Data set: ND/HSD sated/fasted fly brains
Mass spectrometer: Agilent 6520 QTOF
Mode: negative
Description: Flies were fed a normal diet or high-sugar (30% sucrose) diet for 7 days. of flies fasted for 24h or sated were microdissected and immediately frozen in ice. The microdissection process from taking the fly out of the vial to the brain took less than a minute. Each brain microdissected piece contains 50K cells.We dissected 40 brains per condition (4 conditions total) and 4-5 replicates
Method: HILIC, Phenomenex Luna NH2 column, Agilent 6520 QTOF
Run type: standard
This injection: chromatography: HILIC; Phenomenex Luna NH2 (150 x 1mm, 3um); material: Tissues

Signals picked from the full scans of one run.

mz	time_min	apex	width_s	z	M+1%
253.021	28.15	1.3e3	112	-	-
209.934	28.15	1.3e3	56	-	-
208.934	28.17	9.6e3	193	-	-
196.904	28.22	1.5e3	89	-	-
235.181	28.25	1.7e3	52	-	-
247.039	28.27	1.3e3	21	-	-
270.881	28.28	2.0e3	18	-	-
171.138	28.32	1.4e3	75	-	-
194.906	28.35	2.1e3	26	-	-
177.040	28.35	1.3e3	59	-	-
186.972	28.38	1.7e3	19	-	-
143.107	28.42	1.4e3	73	-	-
247.044	28.55	1.3e3	15	-	-
270.881	28.62	1.7e3	8	-	-
414.871	28.63	1.7e3	66	-	-
311.902	28.67	1.7e3	44	-	-
397.865	28.70	2.0e3	125	-	-
186.973	28.70	1.7e3	107	-	-
150.937	28.70	1.5e3	31	-	-
285.047	28.73	1.4e3	39	-	-
270.885	28.75	2.0e3	19	-	-
194.905	28.78	1.8e3	11	-	-
285.101	28.82	1.6e3	6	-	-
270.882	28.87	1.8e3	4	-	-
285.050	28.95	1.3e3	8	-	-
194.907	29.02	1.5e3	6	-	-
456.831	29.23	1.7e3	57	1	27
435.083	29.25	1.4e3	18	1	30
194.905	29.27	1.6e3	14	-	-
157.123	29.30	2.4e3	154	-	-
247.039	29.30	1.4e3	8	-	-
120.038	29.32	1.4e3	13	-	-
285.100	29.33	1.9e3	29	-	-
194.906	29.33	1.6e3	34	-	-
476.840	29.35	1.3e3	62	-	-
414.869	29.35	1.3e3	22	-	-
435.084	29.40	1.7e3	22	1	21
285.097	29.40	1.7e3	19	-	-
177.040	29.40	1.3e3	14	-	-
691.976	29.42	1.7e3	67	-	-
193.054	29.42	1.5e3	75	-	-
490.801	29.43	1.6e3	63	-	-
270.882	29.47	2.0e3	74	-	-
208.071	29.53	1.9e3	143	-	-
414.872	29.65	1.5e3	42	-	-
285.100	29.70	1.7e3	17	-	-
285.047	29.70	1.6e3	64	-	-
430.836	29.73	1.8e3	13	-	-
997.013	29.77	1.5e3	60	-	-
430.834	29.80	1.7e3	32	-	-
456.833	29.83	1.5e3	28	-	-
176.045	29.92	2.6e3	148	-	-
1030.014	29.92	1.5e3	35	-	-
705.991	29.98	3.6e3	143	-	-
175.043	30.00	2.0e4	175	-	-
207.069	30.00	1.1e4	173	-	-
210.927	30.00	4.1e3	27	-	-
255.233	30.00	2.8e3	75	1	28
247.042	30.00	1.7e3	40	-	-
235.183	30.02	1.7e3	15	-	-
337.897	30.02	1.7e3	32	-	-
966.997	30.05	1.4e4	63	1	19
966.000	30.05	1.3e4	77	-	-
999.921	30.05	1.1e4	86	1	20
955.972	30.05	1.1e4	95	1	20
1040.038	30.05	9.4e3	68	1	35
1033.988	30.05	6.4e3	68	1	22
285.100	30.05	1.8e3	17	-	-
119.036	30.07	1.4e4	137	-	-
982.996	30.07	7.0e3	96	1	19
996.010	30.07	6.0e3	59	-	-
1015.984	30.07	4.5e3	55	1	25
880.022	30.07	2.4e3	86	-	-
270.887	30.13	1.5e3	8	-	-
172.961	30.15	3.1e4	6	-	-
232.928	30.15	1.6e4	6	-	-
286.915	30.15	6.8e3	6	-	-
336.902	30.15	5.7e3	6	-	-
173.961	30.15	4.1e3	6	-	-
210.930	30.15	3.9e3	6	-	-
364.894	30.15	2.4e3	5	-	-
249.024	30.15	1.5e3	14	-	-
208.938	30.17	6.6e3	6	-	-
136.940	30.17	4.8e3	6	-	-
156.951	30.17	1.8e3	6	-	-
352.862	30.18	2.3e3	5	-	-
157.127	30.18	1.8e3	6	-	-
430.849	30.25	1.4e3	6	-	-
366.902	30.25	1.3e3	7	-	-
292.901	30.30	6.3e3	7	-	-
132.945	30.30	1.6e3	7	-	-
232.933	30.32	1.5e4	7	-	-
286.921	30.32	6.6e3	7	-	-
208.944	30.32	5.8e3	7	-	-
136.945	30.32	5.0e3	7	-	-
155.956	30.32	2.1e3	7	-	-
534.816	30.32	1.6e3	7	-	-
337.906	30.32	1.6e3	7	-	-
247.051	30.32	1.5e3	6	-	-
172.967	30.37	3.3e4	7	-	-
175.052	30.37	1.8e4	7	-	-
173.966	30.37	3.3e3	7	-	-
397.872	30.37	1.4e3	8	-	-
474.850	30.38	3.7e3	7	-	-
234.932	30.38	2.1e3	7	-	-
234.922	30.45	2.0e3	9	-	-
337.898	30.45	1.4e3	124	-	-
165.020	30.47	1.4e3	51	-	-
247.044	30.48	1.5e3	15	-	-
534.808	30.50	1.9e3	133	-	-
294.888	30.50	1.7e3	22	-	-
293.891	30.53	1.7e3	70	-	-
121.030	30.55	1.4e3	96	-	-
435.084	30.60	1.3e3	23	-	-
370.868	30.63	3.1e3	108	1	25
396.865	30.70	3.9e3	168	-	-
335.902	30.72	1.4e3	127	-	-
474.841	30.73	3.5e3	122	-	-
274.880	30.73	1.5e3	125	-	-
186.973	30.73	1.3e3	32	-	-
249.026	30.75	1.4e3	10	-	-
270.880	30.82	1.4e3	13	-	-
475.841	30.95	1.5e3	116	-	-
174.956	31.05	3.1e3	134	-	-
247.043	31.05	2.1e3	63	-	-
258.921	31.05	1.8e3	91	-	-
194.907	31.07	1.3e3	7	-	-
248.972	31.08	4.2e3	98	-	-
193.053	31.08	1.7e3	64	-	-
456.832	31.10	1.3e3	53	-	-
880.026	31.13	1.8e3	12	-	-
186.972	31.13	1.5e3	11	-	-
283.264	31.22	1.9e3	133	-	-
294.889	31.23	1.3e3	119	-	-
352.857	31.30	2.7e3	189	-	-
194.911	31.32	1.6e3	8	-	-
186.974	31.38	1.5e3	16	-	-
192.903	31.38	1.4e3	170	-	-
270.882	31.45	1.8e3	88	-	-
171.138	31.57	1.4e3	92	-	-
156.945	31.58	1.8e3	144	-	-
430.834	31.58	1.4e3	95	-	-
234.922	31.62	2.4e3	113	-	-
293.890	31.75	1.5e3	136	-	-
249.022	31.82	1.4e3	6	-	-
247.042	31.83	1.8e3	43	-	-
270.883	31.98	1.8e3	8	-	-
258.920	31.98	1.7e3	163	-	-
249.023	31.98	1.4e3	6	-	-
194.908	32.12	1.4e3	15	-	-
285.045	32.15	1.7e3	26	1	24
1030.013	32.20	1.4e3	148	-	-
285.099	32.27	2.2e3	157	-	-
249.019	32.37	1.6e3	12	-	-
249.023	32.38	1.5e3	8	-	-
287.911	32.40	1.3e3	22	-	-
247.042	32.77	1.7e3	41	-	-
194.905	32.82	1.6e3	26	-	-
193.053	33.27	1.7e3	131	-	-
258.922	33.28	1.7e3	14	-	-
253.021	33.33	1.3e3	112	-	-
234.922	33.35	2.2e3	122	-	-
196.904	33.37	1.3e3	19	-	-
208.071	33.41	2.2e3	201	-	-
249.022	33.50	1.7e3	8	-	-
177.043	33.68	1.3e3	13	-	-
177.041	33.76	1.4e3	27	-	-
150.935	33.81	1.5e3	55	-	-
1030.013	33.88	1.5e3	86	-	-
210.927	33.90	4.3e3	283	-	-
194.905	33.90	1.5e3	71	-	-
120.038	33.90	1.3e3	55	-	-
249.024	33.95	2.5e3	11	-	-
270.882	34.08	1.7e3	86	-	-
294.889	34.08	1.3e3	84	-	-
285.049	34.08	1.3e3	14	-	-
150.937	34.25	1.3e3	17	-	-
192.903	34.26	1.6e3	72	-	-
293.890	34.26	1.4e3	66	-	-
253.020	34.30	1.3e3	84	-	-
249.023	34.31	1.8e3	5	-	-
150.935	34.43	1.4e3	40	-	-
177.041	34.53	1.5e3	68	-	-
366.885	34.55	1.4e3	51	-	-
120.038	34.56	1.4e3	72	-	-
150.938	34.60	1.3e3	10	-	-
270.881	34.65	1.5e3	15	-	-
258.921	34.80	1.6e3	25	-	-
270.880	34.86	1.6e3	14	-	-
435.084	35.05	1.3e3	18	1	29
150.936	35.33	1.3e3	31	-	-
249.023	35.40	1.8e3	13	-	-
210.927	35.46	4.2e3	93	-	-
192.901	35.66	1.5e3	10	-	-
270.882	35.71	1.8e3	78	-	-
249.027	36.00	1.9e3	25	-	-
258.921	36.35	1.7e3	74	-	-
249.027	36.40	2.0e3	11	-	-
258.919	36.48	1.3e3	15	-	-
249.026	36.80	1.7e3	9	-	-
